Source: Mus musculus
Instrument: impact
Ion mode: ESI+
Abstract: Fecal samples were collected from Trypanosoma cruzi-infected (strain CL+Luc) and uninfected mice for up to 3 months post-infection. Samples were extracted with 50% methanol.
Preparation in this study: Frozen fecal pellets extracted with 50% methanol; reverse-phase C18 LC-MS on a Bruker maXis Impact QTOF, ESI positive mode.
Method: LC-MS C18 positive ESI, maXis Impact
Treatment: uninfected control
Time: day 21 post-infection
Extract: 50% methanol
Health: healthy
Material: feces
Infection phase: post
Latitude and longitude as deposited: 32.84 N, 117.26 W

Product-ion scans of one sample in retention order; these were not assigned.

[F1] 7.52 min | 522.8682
86.1021 -- 3
104.1119 -- 24
117.0954 -- 4
125.0041 -- 5
184.0772 -- 100
194.0884 -- 2
230.0319 -- 3
258.1142 -- 4
331.1800 -- 3
341.3065 -- 6
342.3092 -- 2
389.2236 -- 4
447.2570 -- 3
496.3334 -- 10
496.8391 -- 4
505.2987 -- 3
506.3015 -- 3
506.3632 -- 3

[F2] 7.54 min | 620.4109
103.0439 -- 9
103.0803 -- 19
115.0839 -- 8
117.0954 -- 33
131.0743 -- 65
165.0930 -- 9
175.1358 -- 18
259.1409 -- 8
540.0015 -- 24
558.0256 -- 14
584.3845 -- 100
584.8835 -- 44
585.3904 -- 25
585.9001 -- 12
591.3956 -- 12
617.4082 -- 9
617.4453 -- 9
618.4263 -- 10

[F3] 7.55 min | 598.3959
103.0446 -- 13
103.0796 -- 18
117.0961 -- 35
131.0748 -- 91
132.0803 -- 8
157.1268 -- 10
175.1376 -- 17
189.1143 -- 8
201.0995 -- 8
233.1754 -- 13
259.1432 -- 8
462.2722 -- 13
562.3714 -- 100
562.8748 -- 74
563.3738 -- 26
563.8768 -- 11
569.3853 -- 14
593.3548 -- 9

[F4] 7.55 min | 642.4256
117.0958 -- 23
131.0734 -- 21
141.0230 -- 7
165.0948 -- 92
166.0996 -- 14
175.1370 -- 30
186.1270 -- 8
199.0262 -- 10
233.1771 -- 11
255.1617 -- 12
429.3732 -- 10
469.3665 -- 100
470.3723 -- 22
606.4015 -- 23
606.8916 -- 12
613.4017 -- 7
627.3899 -- 6
639.3820 -- 6

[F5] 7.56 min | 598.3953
103.0428 -- 10
103.0796 -- 18
117.0957 -- 67
131.0737 -- 63
175.1365 -- 50
233.1794 -- 16
255.1576 -- 15
261.2218 -- 9
279.2371 -- 11
361.1838 -- 12
403.3566 -- 10
419.2220 -- 9
462.2682 -- 9
562.3711 -- 100
562.8728 -- 65
563.3740 -- 23
569.3807 -- 28
569.8792 -- 17

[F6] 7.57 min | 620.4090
103.0435 -- 26
117.0956 -- 100
118.1003 -- 18
131.0753 -- 66
165.0956 -- 22
175.1365 -- 39
233.1777 -- 35
255.1612 -- 21
347.1685 -- 22
463.2488 -- 21
540.0067 -- 15
579.3364 -- 24
584.3886 -- 87
584.8896 -- 62
585.3898 -- 22
591.4008 -- 19
591.8939 -- 19
617.4061 -- 16

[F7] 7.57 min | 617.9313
87.0492 -- 21
103.0434 -- 24
117.0957 -- 100
131.0747 -- 59
157.1279 -- 15
175.1366 -- 46
186.1297 -- 17
233.1787 -- 19
313.1995 -- 16
347.1688 -- 18
405.2109 -- 21
463.2542 -- 19
540.0113 -- 17
584.3805 -- 37
584.8904 -- 22
591.3949 -- 37
615.3870 -- 40
616.3727 -- 16

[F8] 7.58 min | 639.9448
99.0851 -- 15
103.0448 -- 25
117.0958 -- 50
131.0751 -- 22
157.1092 -- 18
157.1266 -- 15
165.0955 -- 100
166.1001 -- 14
175.1379 -- 48
233.1784 -- 32
313.2045 -- 14
333.1531 -- 26
391.1975 -- 29
507.2790 -- 16
606.4019 -- 19
613.9022 -- 21
636.4153 -- 36
636.9239 -- 20

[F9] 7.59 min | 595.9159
103.0429 -- 18
117.0957 -- 100
131.0752 -- 31
151.0801 -- 22
157.1259 -- 25
175.1365 -- 85
233.1773 -- 18
361.1878 -- 34
389.2518 -- 29
419.2331 -- 39
477.2677 -- 29
535.3144 -- 27
562.3732 -- 49
562.8752 -- 22
569.3771 -- 53
569.8824 -- 20
593.3560 -- 20
594.3592 -- 19

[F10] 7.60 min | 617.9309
103.0437 -- 25
117.0962 -- 100
175.1377 -- 57
186.1274 -- 26
233.1759 -- 32
255.1593 -- 19
313.2036 -- 26
347.1739 -- 24
405.2131 -- 26
447.2965 -- 25
463.2512 -- 28
579.3386 -- 25
584.3846 -- 29
591.3955 -- 52
591.8937 -- 21
614.4042 -- 24
615.3958 -- 23
616.3469 -- 30

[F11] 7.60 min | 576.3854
87.0501 -- 22
103.0440 -- 22
108.0899 -- 29
117.0966 -- 100
131.0748 -- 28
157.1087 -- 16
175.1355 -- 50
176.1401 -- 18
233.1755 -- 20
317.1640 -- 18
375.2000 -- 22
433.2433 -- 22
491.2853 -- 19
540.3576 -- 56
540.8593 -- 26
547.3666 -- 47
547.8726 -- 20
573.3591 -- 17

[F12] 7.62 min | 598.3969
99.0852 -- 22
103.0447 -- 47
117.0955 -- 100
157.1277 -- 22
175.1371 -- 49
186.1280 -- 24
233.1776 -- 36
255.1589 -- 22
313.2014 -- 31
361.1890 -- 43
389.2531 -- 20
419.2271 -- 40
477.2696 -- 40
535.3119 -- 36
562.3745 -- 27
569.3810 -- 53
569.8806 -- 39
593.3552 -- 44

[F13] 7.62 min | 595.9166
87.0495 -- 26
103.0445 -- 65
115.0811 -- 27
117.0955 -- 92
157.1280 -- 28
175.1371 -- 100
233.1784 -- 54
255.1594 -- 33
313.2036 -- 37
361.1845 -- 50
389.2570 -- 42
419.2310 -- 55
477.2682 -- 43
535.3099 -- 53
562.3729 -- 31
569.3790 -- 75
569.8783 -- 46
593.3551 -- 47

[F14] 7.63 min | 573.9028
87.0484 -- 35
99.0842 -- 28
103.0429 -- 40
115.0801 -- 22
117.0960 -- 100
157.1279 -- 19
175.1364 -- 71
233.1787 -- 42
276.0667 -- 32
317.1622 -- 22
375.2043 -- 45
433.2428 -- 43
491.2879 -- 35
540.3583 -- 36
547.3641 -- 57
547.8688 -- 38
549.3284 -- 30
572.3302 -- 27

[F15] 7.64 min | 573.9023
87.0497 -- 44
99.0857 -- 35
103.0434 -- 56
108.0901 -- 24
115.0788 -- 42
117.0967 -- 100
157.1277 -- 31
175.1371 -- 54
233.1801 -- 38
276.0687 -- 26
313.1974 -- 34
317.1598 -- 25
375.2001 -- 61
433.2444 -- 66
491.2832 -- 45
547.3668 -- 64
547.8716 -- 42
549.3220 -- 40

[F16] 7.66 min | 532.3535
103.0783 -- 4
108.0905 -- 4
115.0831 -- 4
117.0945 -- 10
131.0739 -- 18
175.1370 -- 4
201.0990 -- 8
259.1409 -- 5
331.2115 -- 8
345.1918 -- 4
389.2563 -- 4
447.2951 -- 4
461.2778 -- 4
496.3345 -- 100
496.8359 -- 37
497.3318 -- 30
497.8386 -- 7
529.3508 -- 5

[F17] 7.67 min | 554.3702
87.0496 -- 68
99.0836 -- 19
108.0904 -- 19
115.0802 -- 28
117.0962 -- 100
157.1257 -- 28
175.1364 -- 52
233.1821 -- 22
313.1953 -- 24
331.1718 -- 28
389.2182 -- 31
429.2820 -- 25
447.2610 -- 59
487.3203 -- 19
505.3007 -- 20
518.3444 -- 42
525.3546 -- 83
525.8542 -- 52

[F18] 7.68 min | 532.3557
99.0855 -- 5
103.0796 -- 5
117.0934 -- 10
131.0745 -- 27
201.0988 -- 7
259.1382 -- 7
389.2529 -- 8
496.3323 -- 100
496.8336 -- 70
497.3376 -- 17
497.8357 -- 17

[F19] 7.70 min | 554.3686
59.0590 -- 22
81.0376 -- 18
99.0864 -- 18
117.0620 -- 24
117.0953 -- 94
131.0732 -- 39
175.1362 -- 87
233.1790 -- 20
273.1331 -- 15
313.2013 -- 29
331.1721 -- 36
389.2182 -- 41
389.2496 -- 37
447.2709 -- 30
505.3004 -- 34
525.3553 -- 100
525.8531 -- 48
526.3542 -- 30

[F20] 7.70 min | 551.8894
99.0854 -- 26
115.0788 -- 26
117.0596 -- 27
117.0940 -- 100
157.1263 -- 21
175.1360 -- 59
184.0772 -- 25
233.1738 -- 26
331.1764 -- 24
389.2119 -- 57
389.2542 -- 25
447.2626 -- 45
505.3033 -- 32
506.3029 -- 27
518.3469 -- 33
525.3564 -- 86
525.8568 -- 75
526.3555 -- 26

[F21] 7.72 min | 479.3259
89.0647 -- 37
95.0903 -- 48
121.1041 -- 37
122.1080 -- 40
133.0901 -- 52
145.1056 -- 41
165.0946 -- 77
179.0717 -- 43
327.1966 -- 100
396.2597 -- 64

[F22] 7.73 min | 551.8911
99.0849 -- 25
117.0942 -- 57
131.0749 -- 46
157.1079 -- 40
175.1051 -- 23
175.1365 -- 36
233.1768 -- 23
313.1655 -- 27
313.2028 -- 22
331.1764 -- 37
389.2166 -- 69
429.2484 -- 19
447.2549 -- 55
447.2956 -- 22
505.3060 -- 54
525.3549 -- 100
525.8553 -- 76
526.3550 -- 21

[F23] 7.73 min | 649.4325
81.0366 -- 7
115.0793 -- 9
117.0946 -- 33
131.0744 -- 100
132.0767 -- 9
175.1378 -- 25
189.1153 -- 9
193.1175 -- 8
233.1773 -- 12
279.2319 -- 8
613.4053 -- 68
613.9075 -- 57
614.4088 -- 26
614.9131 -- 10
620.4166 -- 10
646.3936 -- 7
646.4760 -- 9
647.4138 -- 8

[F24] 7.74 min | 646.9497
103.0444 -- 9
103.0809 -- 23
117.0955 -- 32
131.0744 -- 100
133.0905 -- 15
175.1385 -- 41
189.1162 -- 11
233.1783 -- 12
234.1814 -- 10
279.2386 -- 8
469.3695 -- 12
613.4044 -- 77
613.8669 -- 9
613.9078 -- 35
614.4081 -- 18
643.4122 -- 14
643.4512 -- 12
645.3864 -- 17

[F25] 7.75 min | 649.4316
87.0498 -- 13
103.0802 -- 12
117.0960 -- 71
131.0740 -- 100
157.1285 -- 13
175.1353 -- 49
233.1782 -- 23
389.2512 -- 15
405.2147 -- 11
613.4055 -- 85
613.9059 -- 57
614.4058 -- 19
614.9071 -- 11
620.3945 -- 10
620.9043 -- 14
637.3871 -- 11
647.4025 -- 13
647.4502 -- 12

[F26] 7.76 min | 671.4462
99.0841 -- 17
103.0427 -- 19
108.0924 -- 28
117.0955 -- 100
131.0743 -- 36
157.1076 -- 17
157.1283 -- 20
158.0798 -- 16
175.1375 -- 62
186.1273 -- 31
233.1779 -- 42
291.2199 -- 20
333.1554 -- 33
449.2307 -- 16
623.3671 -- 16
635.4199 -- 53
635.9180 -- 20
642.4331 -- 21

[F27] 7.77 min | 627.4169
99.0847 -- 27
103.0436 -- 26
103.0810 -- 20
115.0800 -- 24
117.0959 -- 97
131.0740 -- 75
157.1068 -- 24
175.1377 -- 85
233.1766 -- 42
313.2018 -- 23
361.1844 -- 26
389.2482 -- 18
419.2319 -- 20
591.3936 -- 100
591.8931 -- 94
592.3943 -- 34
598.3949 -- 23
598.8982 -- 27

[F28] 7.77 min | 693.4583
87.0494 -- 27
99.0858 -- 40
103.0433 -- 43
117.0950 -- 100
131.0737 -- 28
157.1090 -- 33
157.1270 -- 47
175.1363 -- 98
177.1192 -- 26
186.1263 -- 38
233.1759 -- 47
313.2005 -- 41
319.1397 -- 33
377.1877 -- 41
389.2537 -- 32
664.4313 -- 45
667.3854 -- 35
691.4285 -- 26

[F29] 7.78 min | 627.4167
99.0863 -- 21
103.0437 -- 45
117.0959 -- 100
131.0751 -- 46
157.1085 -- 21
157.1263 -- 27
175.1368 -- 95
233.1776 -- 19
303.1454 -- 23
313.2014 -- 40
361.1847 -- 27
419.2261 -- 23
477.2682 -- 34
535.3055 -- 20
591.3904 -- 50
591.8986 -- 41
593.3580 -- 23
598.8993 -- 24

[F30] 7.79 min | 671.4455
99.0846 -- 26
103.0431 -- 38
117.0962 -- 100
133.0901 -- 23
157.1080 -- 28
157.1273 -- 26
175.1372 -- 90
186.1277 -- 30
233.1762 -- 27
313.2001 -- 25
333.1527 -- 34
348.2892 -- 57
389.2516 -- 39
391.1939 -- 34
565.3218 -- 22
623.3600 -- 26
642.4264 -- 29
642.9273 -- 21

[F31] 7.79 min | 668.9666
99.0846 -- 20
103.0434 -- 32
115.0807 -- 26
117.0955 -- 84
131.0742 -- 20
157.1081 -- 25
175.1365 -- 100
233.1774 -- 36
255.1605 -- 20
333.1539 -- 31
348.2912 -- 28
391.1972 -- 33
447.2977 -- 20
507.2780 -- 29
565.3208 -- 22
642.4251 -- 43
665.4423 -- 48
665.9487 -- 48

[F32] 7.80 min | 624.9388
87.0489 -- 12
99.0854 -- 11
103.0439 -- 12
115.0796 -- 13
117.0963 -- 40
131.0736 -- 9
175.1362 -- 32
205.1104 -- 10
233.1784 -- 18
313.2014 -- 10
361.1862 -- 13
389.2515 -- 9
419.2275 -- 13
535.3051 -- 10
540.0088 -- 12
598.3997 -- 12
622.0290 -- 100
623.0355 -- 19

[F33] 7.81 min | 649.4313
108.0904 -- 26
117.0951 -- 100
175.1366 -- 68
186.1277 -- 26
233.1768 -- 35
255.1614 -- 31
313.2011 -- 36
347.1694 -- 35
405.2101 -- 53
447.2945 -- 31
463.2520 -- 34
471.3819 -- 28
521.2936 -- 37
579.3387 -- 43
620.4170 -- 36
620.9140 -- 28
621.4150 -- 28
637.3754 -- 37

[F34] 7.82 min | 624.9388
103.0448 -- 26
117.0957 -- 47
157.1260 -- 15
175.1359 -- 38
233.1802 -- 17
313.1997 -- 13
361.1844 -- 15
389.2504 -- 13
419.2274 -- 15
447.2923 -- 11
477.2655 -- 15
535.3106 -- 16
540.0077 -- 12
593.3494 -- 15
598.4009 -- 13
598.8997 -- 13
622.0283 -- 100
623.0297 -- 15

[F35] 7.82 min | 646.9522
87.0490 -- 27
103.0444 -- 46
117.0960 -- 100
157.1272 -- 48
175.1361 -- 86
233.1791 -- 46
255.1587 -- 25
347.1727 -- 36
389.2531 -- 28
405.2109 -- 35
463.2526 -- 32
471.3843 -- 51
521.2947 -- 36
579.3393 -- 40
620.4137 -- 31
620.9143 -- 25
637.3775 -- 41
643.4351 -- 32

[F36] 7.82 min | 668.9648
99.0848 -- 24
103.0433 -- 22
117.0953 -- 98
157.1089 -- 26
157.1264 -- 24
158.0794 -- 31
175.1358 -- 66
233.1776 -- 24
313.2043 -- 20
389.2534 -- 28
391.1947 -- 28
447.2937 -- 31
449.2336 -- 20
565.3182 -- 35
642.4234 -- 37
642.9248 -- 21
665.4442 -- 100
665.9452 -- 52

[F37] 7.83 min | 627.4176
103.0431 -- 43
117.0960 -- 100
157.1080 -- 33
157.1230 -- 24
175.1367 -- 86
186.1275 -- 24
233.1794 -- 31
255.1612 -- 24
303.1444 -- 23
313.2008 -- 43
361.1854 -- 44
389.2532 -- 25
419.2273 -- 54
477.2672 -- 51
535.3095 -- 58
593.3517 -- 42
598.4000 -- 50
598.9012 -- 41

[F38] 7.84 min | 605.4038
87.0513 -- 7
99.0847 -- 9
103.0421 -- 9
117.0956 -- 26
157.1293 -- 8
165.0948 -- 100
175.1363 -- 32
186.1281 -- 7
233.1778 -- 11
313.2000 -- 9
375.2014 -- 11
389.2493 -- 9
431.3916 -- 10
433.2443 -- 19
491.2804 -- 9
549.3256 -- 10
576.3863 -- 12
576.8901 -- 8

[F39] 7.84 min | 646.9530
103.0427 -- 41
115.0808 -- 25
117.0960 -- 95
131.0733 -- 24
175.1382 -- 72
186.1294 -- 24
233.1794 -- 29
313.1985 -- 22
389.2543 -- 29
405.2130 -- 28
471.3826 -- 100
472.3860 -- 29
521.2936 -- 37
579.3464 -- 29
620.4087 -- 31
637.3802 -- 26
643.4282 -- 36
643.9338 -- 33

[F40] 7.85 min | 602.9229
87.0488 -- 18
99.0843 -- 18
103.0437 -- 31
115.0784 -- 18
117.0952 -- 100
157.1256 -- 31
161.0838 -- 19
165.0944 -- 72
175.1368 -- 82
233.1780 -- 35
255.1606 -- 17
313.2000 -- 23
375.1999 -- 33
433.2407 -- 38
491.2845 -- 36
549.3264 -- 27
576.3853 -- 24
576.8878 -- 19

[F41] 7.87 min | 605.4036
99.0867 -- 13
103.0428 -- 25
117.0950 -- 50
157.1084 -- 15
161.0844 -- 12
165.0953 -- 100
175.1365 -- 37
233.1777 -- 14
313.2008 -- 16
371.2384 -- 13
375.2026 -- 32
389.2519 -- 19
433.2416 -- 38
434.2435 -- 12
491.2854 -- 21
549.3254 -- 17
576.3895 -- 32
576.8800 -- 15

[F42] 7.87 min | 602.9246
99.0861 -- 25
103.0437 -- 36
115.0806 -- 40
117.0949 -- 100
157.1081 -- 21
161.0853 -- 23
165.0953 -- 52
175.1364 -- 85
233.1777 -- 43
313.2010 -- 27
317.1601 -- 20
375.1978 -- 44
433.2446 -- 44
491.2850 -- 48
549.3254 -- 23
576.3896 -- 44
576.8915 -- 32
601.3601 -- 20

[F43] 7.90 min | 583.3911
81.0363 -- 17
108.0890 -- 16
117.0591 -- 28
117.0953 -- 100
131.0728 -- 30
157.1265 -- 16
175.1374 -- 34
186.1292 -- 30
233.1776 -- 33
313.2049 -- 28
389.2212 -- 32
389.2585 -- 20
447.2585 -- 28
505.2962 -- 23
528.0153 -- 19
554.3737 -- 70
554.8795 -- 19
563.3420 -- 16

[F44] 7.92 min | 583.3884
99.0852 -- 20
115.0798 -- 21
117.0597 -- 28
117.0950 -- 76
131.0742 -- 27
157.1262 -- 22
175.1369 -- 62
233.1791 -- 39
313.1984 -- 24
331.2126 -- 19
389.2177 -- 31
447.2599 -- 34
505.2999 -- 37
506.2994 -- 17
554.3760 -- 100
554.8757 -- 60
555.3765 -- 22
563.3392 -- 34

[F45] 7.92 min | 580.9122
115.0803 -- 20
117.0592 -- 47
117.0960 -- 85
157.1282 -- 25
175.1368 -- 55
233.1793 -- 36
313.2016 -- 60
331.1721 -- 28
389.2151 -- 46
389.2509 -- 27
447.2557 -- 60
505.3048 -- 29
545.3719 -- 25
554.3734 -- 100
554.8760 -- 81
563.3404 -- 38
577.3727 -- 19
579.3492 -- 31

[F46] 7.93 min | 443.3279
95.0911 -- 6
109.1064 -- 10
121.1058 -- 8
123.0852 -- 6
147.1199 -- 4
149.0998 -- 58
149.1363 -- 7
150.1036 -- 7
151.0798 -- 100
152.0842 -- 9
159.1224 -- 5
165.0943 -- 6
177.0961 -- 8
189.1669 -- 5
191.1096 -- 30
192.1143 -- 8
205.1239 -- 18
443.3345 -- 14

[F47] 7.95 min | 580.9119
117.0946 -- 48
157.1259 -- 21
175.1371 -- 50
233.1787 -- 19
313.1938 -- 25
331.1743 -- 23
389.2144 -- 19
389.2534 -- 34
429.2548 -- 18
447.2573 -- 52
505.3053 -- 43
554.3715 -- 100
554.8738 -- 56
555.3790 -- 29
563.3435 -- 28
577.3762 -- 24
577.8928 -- 30
579.3767 -- 27

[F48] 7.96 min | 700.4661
99.0849 -- 17
103.0449 -- 15
117.0951 -- 100
131.0746 -- 19
157.1113 -- 18
157.1255 -- 28
175.1360 -- 68
186.1286 -- 30
233.1781 -- 42
291.2177 -- 15
331.2119 -- 17
389.2475 -- 17
507.2705 -- 15
664.4388 -- 15
671.4473 -- 22
671.9510 -- 21
681.4081 -- 36
682.4061 -- 16

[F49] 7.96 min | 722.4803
87.0499 -- 32
99.0846 -- 33
115.0791 -- 32
117.0962 -- 100
157.1127 -- 34
157.1262 -- 49
175.1370 -- 98
186.1288 -- 45
233.1814 -- 63
255.1579 -- 33
313.2017 -- 34
319.1446 -- 31
377.1807 -- 38
493.2618 -- 34
551.3028 -- 39
609.3431 -- 41
667.3884 -- 51
693.4637 -- 45

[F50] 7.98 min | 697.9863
87.0484 -- 20
103.0442 -- 33
115.0794 -- 22
117.0956 -- 100
131.0756 -- 27
157.1067 -- 27
157.1235 -- 23
158.0798 -- 27
175.1361 -- 80
233.1779 -- 52
313.2009 -- 23
391.1957 -- 24
449.2374 -- 28
565.3230 -- 25
671.4603 -- 23
681.4022 -- 29
694.4575 -- 32
694.9669 -- 23

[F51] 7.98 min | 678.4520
87.0494 -- 27
99.0847 -- 17
103.0442 -- 27
108.0921 -- 25
115.0798 -- 30
117.0958 -- 100
131.0735 -- 19
157.1078 -- 18
157.1250 -- 21
175.1367 -- 68
186.1277 -- 26
233.1758 -- 32
313.2000 -- 20
389.2498 -- 19
463.2559 -- 22
521.2914 -- 18
642.4254 -- 21
649.4329 -- 21

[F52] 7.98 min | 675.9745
87.0495 -- 21
99.0857 -- 19
103.0441 -- 27
108.0903 -- 21
115.0802 -- 16
117.0950 -- 100
131.0740 -- 19
137.1109 -- 16
175.1367 -- 79
233.1788 -- 50
291.2211 -- 18
405.2114 -- 19
447.2915 -- 17
521.2990 -- 19
579.3432 -- 20
637.3817 -- 26
649.4363 -- 18
649.9377 -- 16

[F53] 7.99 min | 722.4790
101.1013 -- 23
103.0437 -- 44
117.0958 -- 100
131.0739 -- 34
133.0898 -- 23
157.1080 -- 36
157.1275 -- 30
175.1367 -- 99
186.1283 -- 34
233.1785 -- 56
319.1387 -- 22
331.2119 -- 25
377.1784 -- 23
389.2536 -- 35
435.2222 -- 26
447.2948 -- 26
551.3012 -- 38
667.3814 -- 26

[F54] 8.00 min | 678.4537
87.0490 -- 30
99.0858 -- 26
103.0434 -- 26
108.0911 -- 25
117.0956 -- 100
157.1077 -- 33
175.1365 -- 78
186.1283 -- 27
233.1760 -- 35
313.1997 -- 30
347.1724 -- 30
389.2530 -- 30
405.2130 -- 35
463.2518 -- 30
521.2955 -- 27
579.3387 -- 27
637.3802 -- 28
649.4334 -- 25

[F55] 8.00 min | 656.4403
99.0849 -- 18
103.0435 -- 24
108.0903 -- 24
117.0953 -- 100
157.1252 -- 28
175.1363 -- 59
186.1276 -- 24
233.1804 -- 30
255.1618 -- 18
313.2014 -- 26
361.1844 -- 30
389.2546 -- 20
419.2292 -- 26
477.2719 -- 25
535.3107 -- 31
593.3538 -- 28
651.3921 -- 35
652.4001 -- 19

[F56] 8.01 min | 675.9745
87.0508 -- 20
99.0852 -- 21
103.0435 -- 33
115.0787 -- 28
117.0954 -- 100
157.1090 -- 25
175.1372 -- 76
186.1272 -- 25
191.0961 -- 20
233.1783 -- 56
389.2496 -- 23
405.2140 -- 33
463.2538 -- 25
521.2964 -- 32
579.3363 -- 24
637.3784 -- 29
649.4348 -- 24
649.9396 -- 19

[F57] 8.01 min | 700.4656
87.0501 -- 21
99.0838 -- 24
103.0436 -- 34
117.0956 -- 100
157.1071 -- 28
157.1276 -- 22
175.1373 -- 71
186.1281 -- 37
233.1775 -- 50
255.1612 -- 24
313.1989 -- 22
371.2455 -- 21
389.2501 -- 24
449.2419 -- 26
507.2793 -- 31
623.3658 -- 30
671.4467 -- 26
681.4016 -- 37

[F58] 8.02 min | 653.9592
87.0489 -- 25
99.0845 -- 19
103.0437 -- 35
117.0952 -- 100
157.1275 -- 25
175.1369 -- 91
186.1272 -- 19
233.1788 -- 41
313.2044 -- 23
361.1860 -- 25
389.2511 -- 21
419.2285 -- 25
477.2676 -- 24
535.3094 -- 22
593.3536 -- 18
627.4232 -- 19
651.3981 -- 25
652.4027 -- 23

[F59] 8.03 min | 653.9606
87.0502 -- 27
103.0435 -- 31
117.0959 -- 100
147.0692 -- 20
157.1083 -- 24
157.1243 -- 20
175.1369 -- 70
186.1290 -- 26
233.1784 -- 36
313.2009 -- 22
389.2544 -- 21
419.2260 -- 20
477.2668 -- 21
535.3122 -- 27
593.3524 -- 27
627.4236 -- 33
651.3932 -- 30
652.3970 -- 23

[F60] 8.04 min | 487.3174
95.0918 -- 6
109.1056 -- 6
123.1221 -- 8
133.1059 -- 9
151.0789 -- 6
154.0666 -- 5
169.0867 -- 7
181.0882 -- 10
195.1060 -- 6
197.0844 -- 100
198.0878 -- 23
219.1066 -- 6
221.0848 -- 5
231.1018 -- 11
235.0986 -- 8
237.1144 -- 19
263.1278 -- 6
485.3757 -- 6

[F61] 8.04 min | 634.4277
87.0499 -- 41
99.0847 -- 27
103.0438 -- 61
115.0796 -- 27
117.0953 -- 92
157.1267 -- 36
161.0852 -- 43
175.1366 -- 100
233.1793 -- 45
375.1992 -- 40
389.2563 -- 36
433.2446 -- 43
447.2975 -- 27
491.2790 -- 40
549.3265 -- 38
605.4110 -- 52
605.9055 -- 29
607.3665 -- 37

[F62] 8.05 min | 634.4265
87.0493 -- 29
99.0839 -- 36
103.0443 -- 79
108.0908 -- 37
117.0957 -- 100
157.1078 -- 37
157.1252 -- 25
175.1359 -- 69
313.1992 -- 38
331.2108 -- 25
375.2006 -- 48
389.2552 -- 40
433.2434 -- 58
491.2812 -- 48
549.3279 -- 27
605.4073 -- 43
605.9077 -- 35
607.3607 -- 36

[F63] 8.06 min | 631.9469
103.0430 -- 69
115.0798 -- 26
117.0957 -- 100
157.1100 -- 26
157.1255 -- 39
175.1362 -- 61
186.1296 -- 20
233.1782 -- 54
375.1979 -- 42
389.2528 -- 30
433.2428 -- 29
491.2823 -- 32
549.3242 -- 35
605.4051 -- 46
605.9142 -- 22
606.4122 -- 21
607.3642 -- 36
628.4273 -- 19

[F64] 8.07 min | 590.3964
103.0794 -- 7
115.0792 -- 8
117.0969 -- 19
131.0742 -- 33
157.1279 -- 7
175.1381 -- 12
331.2110 -- 8
345.1914 -- 11
371.2459 -- 9
389.2513 -- 12
403.2283 -- 7
411.3706 -- 11
461.2752 -- 7
532.6827 -- 7
554.3747 -- 100
554.8746 -- 52
555.3797 -- 28
587.3922 -- 9

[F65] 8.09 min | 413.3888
121.1046 -- 4
149.1003 -- 100
150.1031 -- 14
151.0787 -- 9
174.1078 -- 3
175.1148 -- 10
189.1310 -- 48
190.1347 -- 6
203.1457 -- 6

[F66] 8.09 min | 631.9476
87.0509 -- 21
99.0864 -- 25
103.0447 -- 45
115.0801 -- 23
117.0950 -- 100
161.0868 -- 21
175.1381 -- 67
186.1286 -- 18
233.1777 -- 34
313.1982 -- 28
375.2022 -- 30
389.2539 -- 33
433.2409 -- 22
549.3219 -- 34
605.4037 -- 35
605.9091 -- 40
607.3700 -- 36
628.4260 -- 29

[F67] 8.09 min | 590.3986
103.0783 -- 12
117.0948 -- 13
131.0737 -- 25
133.0916 -- 22
157.1296 -- 11
175.1362 -- 34
255.1590 -- 15
331.2084 -- 11
389.2475 -- 17
403.2297 -- 11
411.3662 -- 28
447.2958 -- 19
505.3333 -- 12
533.0188 -- 13
554.3759 -- 100
554.8772 -- 96
555.3752 -- 27
587.4261 -- 18

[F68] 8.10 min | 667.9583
87.0504 -- 16
103.0436 -- 17
103.0801 -- 13
115.0808 -- 34
117.0939 -- 40
131.0750 -- 100
133.0898 -- 20
175.1368 -- 33
255.1561 -- 14
623.4010 -- 10
634.4100 -- 81
634.9160 -- 36
635.4050 -- 13
663.9174 -- 11
664.4191 -- 36
664.9202 -- 28
665.4157 -- 22
665.4948 -- 15

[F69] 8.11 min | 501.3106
184.8955 -- 13
499.2874 -- 17
499.3383 -- 51
499.3773 -- 100

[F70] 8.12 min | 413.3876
121.1044 -- 5
149.1002 -- 100
150.1052 -- 13
151.0790 -- 3
175.1174 -- 4
189.1313 -- 35
190.1345 -- 13
191.1092 -- 4
203.1488 -- 5
413.3863 -- 3

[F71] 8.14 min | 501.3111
481.3203 -- 2
498.3594 -- 4
499.2076 -- 4
499.3415 -- 100

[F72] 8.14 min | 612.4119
117.0594 -- 63
117.0950 -- 100
175.1373 -- 58
186.1276 -- 43
233.1782 -- 45
255.1601 -- 24
279.2323 -- 28
313.2024 -- 26
331.1744 -- 39
389.2198 -- 61
389.2490 -- 50
447.2587 -- 53
447.2995 -- 26
505.3069 -- 40
563.3410 -- 52
583.3979 -- 82
583.8996 -- 55
584.4030 -- 37

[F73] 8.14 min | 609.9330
99.0849 -- 31
117.0589 -- 33
117.0957 -- 100
175.1357 -- 86
233.1777 -- 32
313.1988 -- 39
325.2163 -- 29
331.1721 -- 31
331.2146 -- 27
389.2132 -- 33
389.2556 -- 36
429.2941 -- 20
447.2570 -- 45
505.3007 -- 31
563.3386 -- 36
583.3972 -- 59
583.9022 -- 22
607.4132 -- 21

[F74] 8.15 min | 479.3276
95.0897 -- 6
109.1072 -- 6
119.0888 -- 7
133.1051 -- 8
135.1193 -- 11
149.1001 -- 8
149.1382 -- 9
159.1210 -- 8
165.0944 -- 100
166.0972 -- 12
177.0947 -- 7
187.0802 -- 12
189.1679 -- 6
191.1110 -- 20
205.1279 -- 9
321.2829 -- 10
441.3295 -- 7
477.2955 -- 29
